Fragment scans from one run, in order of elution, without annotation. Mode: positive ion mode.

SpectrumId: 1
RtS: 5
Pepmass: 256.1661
data:
  59.0488: 5
  84.0786: 10
  85.0355: 10
  88.1082: 5
  105.0290: 24
  127.0808: 35
  133.0813: 5
  154.9705: 6
  155.0747: 6
  163.0684: 79
  195.9479: 8
  197.0838: 6
  214.1452: 20
  239.1274: 100

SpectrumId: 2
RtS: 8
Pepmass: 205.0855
data:
  58.0626: 11
  84.9916: 35
  88.1074: 14
  103.0002: 35
  118.0799: 100
  127.9458: 12
  145.0032: 19
  145.0457: 44
  160.9377: 13
  162.1273: 10
  163.0908: 16
  169.9620: 19
  170.9597: 17
  188.1363: 13

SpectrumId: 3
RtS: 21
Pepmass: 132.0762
data:
  58.0650: 4
  68.0481: 2
  69.0693: 3
  86.0576: 4
  86.0934: 38
  87.0526: 7
  90.0524: 100
  114.0598: 5
  115.0467: 3

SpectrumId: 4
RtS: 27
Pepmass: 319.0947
data:
  94.9299: 5
  136.9407: 15
  138.9379: 23
  160.9015: 2
  176.8734: 2
  176.9332: 2
  178.8737: 1
  218.9420: 6
  220.9418: 13
  221.0338: 1
  234.9212: 1
  236.9157: 7
  274.9100: 6
  319.0952: 100

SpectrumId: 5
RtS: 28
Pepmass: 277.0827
data:
  98.9759: 11
  112.8957: 7
  115.0382: 1
  156.9306: 3
  157.0165: 9
  157.0489: 2
  161.0923: 1
  216.9901: 1
  217.0423: 2
  217.0738: 4
  221.1339: 1
  235.1728: 3
  260.1988: 4
  277.0848: 100

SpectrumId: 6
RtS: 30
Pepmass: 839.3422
data:
  425.1351: 36
  453.1657: 100
  839.3374: 12

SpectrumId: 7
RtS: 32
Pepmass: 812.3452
data:
  398.2386: 9
  425.1365: 100
  426.1393: 96
  453.1676: 3
  454.1736: 4

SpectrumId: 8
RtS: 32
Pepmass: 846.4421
data:
  119.0857: 13
  135.0805: 5
  281.1389: 10
  295.1178: 3
  397.2019: 3
  415.2112: 100
  432.2378: 46
  846.4417: 20

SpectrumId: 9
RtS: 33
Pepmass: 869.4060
data:
  453.1672: 47
  454.1712: 69
  455.1682: 100

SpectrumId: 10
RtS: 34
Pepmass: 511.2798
data:
  97.0756: 12
  384.2394: 2
  437.1949: 20
  453.1678: 100
  471.3408: 9
  511.2846: 22

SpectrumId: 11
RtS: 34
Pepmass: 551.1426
data:
  453.1679: 100
  551.1406: 11

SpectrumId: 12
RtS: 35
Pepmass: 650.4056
data:
  119.0840: 5
  135.0809: 1
  203.1408: 2
  219.1752: 54
  235.1774: 1
  236.1388: 4
  236.1601: 2
  415.2106: 19
  432.2442: 6
  437.1886: 7
  438.2039: 4
  453.1664: 7
  454.1680: 7
  650.4035: 100

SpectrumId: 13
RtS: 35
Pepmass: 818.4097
data:
  119.0852: 11
  135.0798: 3
  281.1387: 5
  387.1807: 25
  404.2068: 16
  415.2122: 100
  432.2386: 50
  818.4109: 30

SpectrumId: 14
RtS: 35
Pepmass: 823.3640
data:
  409.1618: 23
  437.1939: 100
  453.1694: 3
  726.4442: 3
  823.3658: 33

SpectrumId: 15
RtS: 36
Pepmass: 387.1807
data:
  93.0713: 3
  105.0702: 60
  119.0492: 2
  121.0643: 11
  129.0536: 2
  147.0663: 2
  175.0142: 13
  231.0780: 2
  267.1232: 3
  275.0671: 4
  281.1039: 2
  331.1298: 35
  369.1729: 2
  387.1844: 100

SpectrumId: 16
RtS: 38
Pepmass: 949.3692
data:
  437.1933: 3
  453.1680: 100
  475.1470: 5
  535.1686: 33
  867.3738: 3
  889.3503: 12
  949.3740: 28

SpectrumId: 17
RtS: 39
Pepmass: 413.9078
data:
  88.1133: 82
  100.1139: 19
  107.0847: 24
  118.0736: 20
  119.0877: 31
  129.0539: 61
  133.0665: 100
  133.0816: 33
  134.0687: 60
  135.0804: 27
  158.1000: 30
  279.1196: 86
  280.1189: 24
  397.0390: 19

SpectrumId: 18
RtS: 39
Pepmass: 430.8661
data:
  119.0847: 26
  133.0643: 100
  135.0804: 12
  263.1351: 7
  264.1343: 7
  279.1226: 27
  297.1326: 77
  297.1501: 10
  367.3002: 20
  395.2910: 40
  413.2042: 9
  413.3032: 21
  415.1991: 15
  415.2160: 15

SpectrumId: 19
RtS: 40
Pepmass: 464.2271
data:
  119.0861: 4
  135.0788: 3
  149.0655: 3
  165.0292: 6
  297.1207: 2
  313.1290: 3
  335.0479: 3
  353.1862: 11
  391.1069: 14
  391.1408: 5
  415.1957: 3
  415.2189: 2
  447.2036: 100
  464.2249: 2

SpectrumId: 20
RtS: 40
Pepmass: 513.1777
data:
  99.0910: 6
  124.9904: 4
  185.0111: 3
  215.0372: 1
  229.0530: 1
  233.0475: 3
  259.0618: 4
  319.0802: 2
  379.1065: 6
  415.2097: 2
  437.1955: 2
  453.1588: 32
  455.1646: 2
  513.1796: 100

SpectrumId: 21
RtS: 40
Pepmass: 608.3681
data:
  89.0609: 4
  133.0829: 3
  177.1130: 4
  194.1188: 13
  371.2203: 3
  371.2398: 5
  437.1944: 15
  453.1600: 3
  454.1759: 5
  511.3817: 16
  528.4097: 100
  559.9060: 8
  591.3459: 3
  608.3754: 97

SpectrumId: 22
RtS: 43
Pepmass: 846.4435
data:
  119.0858: 11
  135.0806: 4
  281.1389: 8
  295.1181: 2
  397.2006: 2
  415.2107: 100
  432.2374: 39
  846.4404: 17

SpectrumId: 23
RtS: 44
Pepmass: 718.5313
data:
  133.0874: 4
  290.2701: 3
  304.1981: 3
  371.2284: 3
  415.2097: 5
  437.1945: 6
  438.1969: 4
  453.1671: 2
  459.2726: 2
  503.3036: 5
  621.3988: 23
  701.4792: 3
  701.5069: 8
  718.5314: 100

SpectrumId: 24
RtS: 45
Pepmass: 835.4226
data:
  287.1461: 3
  420.2142: 2
  421.2189: 100
  437.1932: 11
  453.1653: 2
  835.4229: 52

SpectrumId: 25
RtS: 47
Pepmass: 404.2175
data:
  105.0715: 2
  175.0149: 17
  227.0474: 2
  231.0785: 3
  275.0693: 6
  331.1302: 65
  387.1921: 100
  404.2170: 11

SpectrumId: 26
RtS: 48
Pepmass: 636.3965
data:
  177.1115: 3
  257.2497: 3
  371.2201: 2
  437.1942: 4
  481.1776: 2
  539.4087: 30
  539.4849: 7
  556.4412: 100
  576.2016: 3
  578.2641: 2
  619.6830: 2
  636.3945: 31

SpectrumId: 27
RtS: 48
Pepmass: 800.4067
data:
  119.0854: 10
  281.1388: 7
  313.1191: 10
  369.1817: 52
  386.2078: 29
  415.2117: 100
  432.2392: 28
  437.1947: 2
  800.4139: 26

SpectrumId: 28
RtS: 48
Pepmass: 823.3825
data:
  407.1821: 3
  408.1847: 3
  409.1703: 35
  437.1932: 100
  438.1993: 5
  439.1965: 4
  453.1689: 10
  454.1718: 6
  455.1685: 13
  823.3800: 61

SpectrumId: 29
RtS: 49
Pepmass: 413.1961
data:
  100.1136: 5
  111.0441: 5
  119.0870: 6
  129.0524: 7
  133.0656: 91
  151.0736: 9
  197.0956: 5
  263.1333: 8
  279.1226: 61
  301.1407: 4
  331.1858: 7
  395.1790: 8
  396.3089: 16
  413.1955: 100

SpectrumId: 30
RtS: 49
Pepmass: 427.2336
data:
  59.0620: 30
  88.1138: 1
  89.0616: 1
  133.0843: 2
  177.1082: 1
  199.1388: 2
  262.9841: 1
  283.1786: 1
  284.1686: 1
  340.2069: 1
  409.3390: 2
  410.3176: 7
  410.3342: 2
  427.2361: 100

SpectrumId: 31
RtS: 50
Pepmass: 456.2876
data:
  59.0634: 2
  88.1129: 48
  156.1380: 1
  396.1400: 2
  439.3264: 1
  456.2874: 100

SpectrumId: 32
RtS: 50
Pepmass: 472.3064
data:
  88.0783: 4
  88.1135: 43
  102.1268: 5
  119.0873: 3
  133.0654: 2
  133.0886: 2
  303.1607: 2
  329.1968: 2
  427.2082: 2
  454.2629: 3
  455.2371: 3
  455.3034: 2
  455.3485: 4
  472.3053: 100

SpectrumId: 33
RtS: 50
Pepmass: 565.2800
data:
  59.0621: 4
  146.9817: 2
  393.0755: 3
  407.1841: 1
  423.1549: 1
  437.1918: 3
  505.1407: 5
  505.2188: 3
  506.2383: 8
  509.2159: 11
  527.0911: 2
  529.0746: 3
  548.2589: 1
  565.2812: 100

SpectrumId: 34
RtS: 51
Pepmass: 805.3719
data:
  391.1693: 12
  407.1823: 2
  421.2013: 2
  437.1936: 100
  805.3695: 33

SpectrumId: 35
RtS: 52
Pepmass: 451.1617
data:
  119.0846: 3
  175.0148: 5
  231.0739: 2
  275.0700: 4
  321.0290: 2
  331.1296: 16
  339.0507: 2
  377.0923: 7
  387.1940: 6
  391.1638: 8
  395.1024: 22
  433.1526: 7
  434.1786: 14
  451.1615: 100

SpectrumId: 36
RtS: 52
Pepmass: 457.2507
data:
  59.0627: 9
  88.1136: 7
  119.0843: 3
  133.1022: 3
  161.1337: 9
  269.1895: 2
  271.2039: 2
  337.2068: 5
  397.2210: 2
  403.3072: 2
  421.3121: 2
  439.3199: 5
  440.2744: 3
  457.2546: 100

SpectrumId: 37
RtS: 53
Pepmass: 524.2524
data:
  331.1318: 12
  339.0373: 2
  377.0946: 5
  387.1933: 8
  395.1028: 22
  433.1541: 6
  451.1647: 100
  507.2271: 8
  524.2578: 18

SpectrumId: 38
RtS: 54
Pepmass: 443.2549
data:
  59.0620: 26
  100.1110: 2
  119.0854: 9
  120.0868: 2
  133.0648: 1
  147.1148: 3
  262.9775: 2
  263.1262: 1
  264.1289: 2
  322.9964: 2
  338.9998: 3
  360.9717: 1
  398.2030: 5
  443.2556: 100

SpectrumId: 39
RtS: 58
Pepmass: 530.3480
data:
  74.0992: 2
  88.1124: 18
  132.1370: 2
  133.0855: 1
  135.0822: 1
  184.0744: 3
  261.1082: 1
  372.2240: 1
  372.2408: 1
  410.1820: 1
  473.1615: 1
  474.1500: 9
  513.3915: 5
  530.3439: 100

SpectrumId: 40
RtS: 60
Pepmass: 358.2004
data:
  59.0610: 2
  59.0693: 2
  88.1130: 2
  91.0547: 4
  149.0221: 5
  152.0663: 4
  205.0890: 4
  229.0464: 3
  265.0579: 3
  300.2911: 39
  313.1487: 11
  328.1043: 2
  341.0936: 100
  358.2021: 37

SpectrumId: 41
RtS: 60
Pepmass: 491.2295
data:
  59.0629: 15
  119.0889: 2
  146.9812: 2
  245.0009: 1
  273.1006: 2
  311.1905: 4
  321.2542: 1
  371.1493: 2
  371.1989: 3
  371.2132: 7
  387.2476: 1
  432.2203: 13
  435.2180: 1
  491.2310: 100

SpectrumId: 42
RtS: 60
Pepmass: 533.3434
data:
  101.1106: 7
  119.0835: 7
  133.0857: 10
  134.0850: 7
  177.1125: 9
  234.1832: 11
  277.2137: 13
  278.2218: 7
  322.2404: 6
  404.2272: 13
  404.2450: 10
  473.1801: 16
  477.1783: 12
  516.3645: 100

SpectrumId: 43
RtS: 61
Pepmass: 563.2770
data:
  59.0622: 8
  88.1168: 1
  133.0891: 1
  481.1949: 4
  503.1125: 2
  503.2321: 1
  545.3354: 2
  563.2726: 100

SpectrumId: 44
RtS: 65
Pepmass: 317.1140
data:
  98.9747: 2
  138.1358: 1
  169.8903: 1
  196.9175: 3
  196.9533: 3
  236.2566: 2
  246.2298: 3
  254.2528: 1
  256.9645: 12
  264.2415: 4
  281.2473: 2
  282.2513: 19
  300.2593: 10
  317.1149: 100

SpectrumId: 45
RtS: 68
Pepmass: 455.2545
data:
  59.0625: 55
  59.0833: 1
  102.1320: 1
  119.0863: 2
  257.0992: 1
  335.1448: 2
  455.2560: 100

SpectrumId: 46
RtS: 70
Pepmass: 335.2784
data:
  71.0883: 5
  133.0891: 17
  139.0837: 6
  149.0220: 40
  164.0742: 8
  195.1181: 21
  195.1253: 7
  210.1468: 9
  231.0658: 7
  252.1260: 8
  256.9641: 16
  275.1981: 24
  317.1778: 6
  335.2794: 100

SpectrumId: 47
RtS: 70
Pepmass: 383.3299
data:
  59.0626: 2
  88.1149: 2
  133.0644: 14
  151.0780: 2
  157.1018: 2
  159.1179: 3
  231.1011: 6
  249.1111: 5
  256.9720: 2
  301.1417: 46
  322.9925: 7
  325.2828: 2
  365.3315: 2
  383.3309: 100

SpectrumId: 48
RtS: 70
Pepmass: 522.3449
data:
  86.0969: 1
  104.1061: 2
  105.1110: 1
  124.9993: 1
  184.0730: 25
  185.0760: 11
  186.0778: 7
  339.2819: 1
  504.3364: 7
  505.2319: 1
  522.3470: 100

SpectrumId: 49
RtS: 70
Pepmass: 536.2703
data:
  105.0703: 14
  133.0642: 9
  184.0756: 15
  279.1217: 16
  281.0547: 9
  337.0237: 8
  393.0830: 25
  399.1870: 16
  449.1495: 43
  476.3091: 10
  477.2028: 6
  519.1362: 6
  519.2379: 100
  536.2640: 68

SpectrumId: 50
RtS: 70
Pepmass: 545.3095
data:
  86.0975: 4
  104.1080: 16
  105.1115: 4
  124.9998: 7
  184.0733: 100
  185.0764: 31
  258.1113: 2
  527.3347: 46
  543.6114: 3

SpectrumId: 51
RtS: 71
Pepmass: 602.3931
data:
  104.1074: 2
  184.0732: 15
  526.3285: 7
  544.3413: 100
  602.3925: 18

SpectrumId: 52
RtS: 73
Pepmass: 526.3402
data:
  104.1081: 3
  119.0833: 2
  161.0171: 2
  227.2034: 2
  287.2531: 3
  311.2357: 2
  337.2736: 9
  354.2812: 7
  385.2724: 100
  423.2457: 5
  427.1786: 3
  465.2264: 2
  467.2694: 43
  508.2818: 39

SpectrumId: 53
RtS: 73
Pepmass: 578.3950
data:
  184.0726: 15
  502.3274: 6
  520.3389: 100
  578.3925: 15

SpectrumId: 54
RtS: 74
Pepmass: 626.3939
data:
  104.1071: 2
  184.0717: 11
  550.3299: 5
  568.3387: 100
  626.3889: 12

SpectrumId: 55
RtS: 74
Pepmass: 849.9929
data:
  104.1109: 6
  483.2310: 3
  507.2254: 18
  507.2491: 21
  531.2507: 25
  542.3073: 12
  542.3267: 9
  559.2896: 2
  566.3203: 100
  582.2953: 7
  583.2928: 3
  590.3225: 69
  590.3514: 8
  849.9887: 38

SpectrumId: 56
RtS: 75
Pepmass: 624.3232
data:
  104.1058: 4
  203.0078: 2
  262.0819: 2
  337.2757: 3
  461.2056: 24
  483.2480: 36
  503.1825: 6
  507.2477: 4
  542.3193: 100
  564.2478: 3
  564.3050: 15
  566.3210: 4
  594.2809: 3
  624.3229: 99

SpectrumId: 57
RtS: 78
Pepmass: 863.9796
data:
  104.1095: 16
  483.2485: 5
  507.2484: 15
  542.3210: 30
  543.3221: 7
  558.2890: 6
  558.3172: 7
  566.3254: 54
  567.3241: 6
  582.2826: 6
  582.3091: 7
  590.3150: 4
  833.9737: 100
  863.9763: 76

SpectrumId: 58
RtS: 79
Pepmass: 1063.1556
data:
  184.0731: 1
  483.2468: 1
  484.2570: 1
  520.3397: 5
  521.3411: 1
  542.3218: 3
  543.3237: 2
  544.3400: 4
  566.3179: 1
  1039.6779: 4
  1040.6685: 2
  1040.7025: 1
  1061.6503: 4
  1063.1573: 100

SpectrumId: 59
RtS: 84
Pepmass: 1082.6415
data:
  104.1067: 2
  518.3198: 10
  520.3419: 6
  534.3042: 2
  542.3246: 12
  543.3282: 8
  544.3266: 6
  558.2794: 4
  582.2855: 4
  592.3474: 5
  594.3439: 2
  1061.6414: 2
  1061.6553: 2
  1082.6470: 100

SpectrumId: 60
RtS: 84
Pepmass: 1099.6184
data:
  518.3156: 19
  519.3311: 32
  520.3340: 38
  534.2853: 21
  542.3223: 100
  543.3217: 42
  558.2910: 49
  566.3293: 46
  592.3304: 45
  1036.5768: 16
  1037.6357: 16
  1040.6842: 69
  1041.6923: 66
  1069.6503: 29

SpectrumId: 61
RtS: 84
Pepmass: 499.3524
data:
  89.0585: 2
  124.9990: 2
  133.0857: 1
  184.0724: 24
  185.0777: 14
  186.0774: 15
  187.0810: 4
  327.2036: 2
  327.2881: 2
  328.2053: 2
  439.1920: 2
  481.3337: 5
  482.3792: 5
  499.3495: 100

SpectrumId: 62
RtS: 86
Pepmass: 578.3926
data:
  104.1071: 2
  184.0731: 10
  451.1655: 2
  502.3292: 6
  518.3228: 6
  520.3405: 100
  578.3890: 25

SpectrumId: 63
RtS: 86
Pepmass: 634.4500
data:
  88.1121: 3
  133.0858: 2
  184.0744: 3
  247.2039: 2
  291.2343: 3
  335.2590: 2
  491.2953: 2
  518.3242: 2
  537.4496: 3
  546.3500: 2
  547.3575: 7
  574.2779: 2
  617.4265: 18
  634.4524: 100

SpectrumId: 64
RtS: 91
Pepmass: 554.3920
data:
  104.1074: 3
  184.0733: 16
  478.3287: 8
  496.3398: 100
  554.3933: 14

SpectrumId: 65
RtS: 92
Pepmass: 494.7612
data:
  184.0722: 100
  228.9978: 12
  435.1543: 16
  435.1750: 81
  464.2631: 100
  476.3134: 51

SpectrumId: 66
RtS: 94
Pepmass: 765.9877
data:
  104.1073: 3
  459.2458: 26
  518.3199: 100
  765.9854: 24

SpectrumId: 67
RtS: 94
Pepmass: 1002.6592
data:
  104.1057: 1
  184.0720: 1
  459.2505: 1
  478.3312: 1
  496.3403: 8
  510.3571: 1
  518.3241: 5
  991.6711: 30
  1002.6570: 100

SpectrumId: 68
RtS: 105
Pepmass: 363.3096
data:
  59.0638: 8
  89.0599: 19
  123.0875: 4
  133.0849: 11
  177.1142: 8
  195.1217: 96
  201.1456: 4
  242.9834: 9
  243.0598: 3
  243.0863: 6
  303.0316: 3
  303.2174: 55
  321.1813: 20
  363.3059: 100

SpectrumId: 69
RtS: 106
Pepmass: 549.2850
data:
  59.0633: 9
  104.1081: 1
  184.0728: 11
  185.0782: 3
  336.1845: 2
  435.1727: 1
  490.2513: 4
  504.3495: 3
  505.3497: 1
  519.2556: 2
  531.3248: 1
  531.3619: 3
  547.5446: 1
  549.2854: 100

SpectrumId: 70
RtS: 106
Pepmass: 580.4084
data:
  104.1072: 2
  184.0726: 11
  504.3444: 7
  522.3554: 100
  580.4087: 13

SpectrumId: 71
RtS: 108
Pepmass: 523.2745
data:
  86.0970: 3
  104.1072: 22
  105.1105: 7
  124.9991: 6
  184.0732: 100
  185.0764: 28
  258.1104: 3
  340.2931: 5
  446.2736: 3
  505.3493: 63
  521.6941: 4

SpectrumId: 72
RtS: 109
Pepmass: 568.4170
data:
  184.0728: 26
  492.3446: 4
  509.2642: 3
  510.3569: 100
  568.4101: 15

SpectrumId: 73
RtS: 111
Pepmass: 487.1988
data:
  219.0541: 13
  275.1383: 1
  353.1293: 7
  428.3045: 1
  487.2011: 100

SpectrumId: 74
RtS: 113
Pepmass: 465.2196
data:
  119.0843: 9
  197.0758: 5
  213.0505: 5
  220.1248: 33
  223.1472: 7
  225.0682: 6
  235.1479: 100
  237.1631: 22
  259.0140: 7
  281.1061: 13
  299.1168: 5
  313.1365: 8
  331.1450: 50
  465.2173: 36

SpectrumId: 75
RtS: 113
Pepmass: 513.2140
data:
  184.0741: 3
  457.1510: 100
  513.2117: 38

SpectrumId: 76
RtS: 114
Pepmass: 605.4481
data:
  88.1127: 5
  325.2116: 100
  545.2043: 3
  545.2511: 2

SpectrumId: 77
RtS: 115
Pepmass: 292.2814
data:
  57.0707: 3
  71.0876: 4
  89.0609: 20
  107.0711: 33
  275.2603: 100

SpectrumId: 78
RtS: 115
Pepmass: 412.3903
data:
  59.0624: 49
  83.0843: 2
  88.1136: 6
  100.1125: 23
  292.2119: 2
  311.1586: 1
  325.2887: 6
  377.3060: 3
  394.2445: 2
  395.2485: 2
  395.3060: 3
  412.3893: 100

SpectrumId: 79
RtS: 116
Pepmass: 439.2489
data:
  88.1137: 5
  89.0593: 3
  133.0643: 3
  133.0863: 3
  135.0799: 5
  199.1126: 3
  239.1477: 12
  240.1519: 8
  263.1295: 4
  319.1937: 100
  379.2195: 16
  379.2540: 5
  422.3557: 13
  439.2478: 55

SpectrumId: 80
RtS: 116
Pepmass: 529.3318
data:
  104.1075: 7
  327.2923: 2
  328.2047: 3
  329.2042: 6
  330.2094: 6
  346.9591: 2
  445.2022: 3
  470.3035: 2
  473.1254: 19
  492.2668: 3
  492.3467: 10
  499.7914: 3
  512.4055: 3
  529.3268: 100

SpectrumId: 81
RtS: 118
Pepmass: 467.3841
data:
  59.0627: 17
  116.1045: 1
  239.1586: 1
  300.0633: 1
  404.3515: 3
  407.1776: 2
  411.1374: 2
  467.3873: 100

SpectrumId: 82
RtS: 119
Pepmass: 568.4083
data:
  104.1074: 2
  184.0733: 14
  492.3454: 7
  510.3566: 100
  568.4075: 16

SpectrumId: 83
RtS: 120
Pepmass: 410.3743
data:
  59.0627: 29
  149.0222: 4
  151.0771: 2
  152.0782: 4
  163.0778: 3
  165.0912: 2
  166.0966: 2
  177.0936: 2
  248.1770: 2
  294.2224: 3
  375.2499: 5
  393.2874: 4
  393.3275: 2
  410.3737: 100

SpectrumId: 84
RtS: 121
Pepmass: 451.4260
data:
  100.1118: 11
  244.9937: 2
  335.2846: 4
  335.2991: 5
  352.3190: 39
  391.1637: 3
  415.3225: 2
  433.1419: 3
  433.3267: 4
  434.1561: 100
  451.4286: 28

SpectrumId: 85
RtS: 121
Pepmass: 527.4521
data:
  89.0604: 18
  90.0631: 3
  133.0858: 34
  134.0894: 10
  177.1116: 16
  178.1158: 6
  221.1385: 5
  239.1481: 4
  283.1769: 4
  284.1836: 3
  327.2017: 94
  328.2051: 100
  510.1902: 8
  510.4088: 39

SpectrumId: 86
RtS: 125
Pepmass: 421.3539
data:
  89.0624: 8
  133.0821: 6
  160.1192: 6
  212.1506: 5
  239.1493: 100
  256.9995: 20
  287.1421: 7
  326.0506: 5
  361.0449: 23
  361.2020: 8
  361.2273: 24
  361.2543: 5
  377.2389: 5
  379.2345: 5

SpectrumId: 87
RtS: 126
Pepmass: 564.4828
data:
  100.1135: 10
  119.0850: 21
  133.0629: 12
  164.9539: 9
  219.1698: 6
  413.1912: 22
  504.2477: 6
  504.2672: 11
  505.2527: 67
  506.3594: 8
  529.4301: 7
  546.3356: 5
  547.2659: 62
  564.4829: 100

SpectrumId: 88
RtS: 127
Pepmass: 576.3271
data:
  88.1135: 28
  119.0859: 24
  133.0650: 5
  235.1476: 2
  263.1279: 10
  307.1170: 3
  397.2015: 10
  411.1811: 5
  531.2744: 58
  576.3258: 100

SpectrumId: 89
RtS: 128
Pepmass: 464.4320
data:
  74.0957: 2
  88.1130: 77
  171.1369: 2
  223.0611: 6
  282.0477: 2
  292.2968: 24
  310.3113: 15
  346.2010: 2
  390.2778: 8
  404.1816: 3
  429.3521: 4
  446.3046: 14
  447.1245: 5
  464.4342: 100

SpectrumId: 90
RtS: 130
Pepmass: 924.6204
data:
  195.1236: 39
  377.3250: 77
  394.3523: 100
  436.3254: 4
  531.2714: 7
  546.3536: 19
  547.3442: 13
  548.3564: 7
  569.2280: 4
  570.2177: 3
  804.3862: 9
  864.6072: 14
  893.4857: 3
  907.4096: 3

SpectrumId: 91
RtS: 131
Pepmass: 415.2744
data:
  295.1951: 100
  313.2062: 2
  355.2141: 20

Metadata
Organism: Rattus norvegicus
Sample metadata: time: 106 week of age; method: RP LC-QTOF; strain: high responder to training (HRT); sex: Female; material: plasma; treatment: untrained control
Project: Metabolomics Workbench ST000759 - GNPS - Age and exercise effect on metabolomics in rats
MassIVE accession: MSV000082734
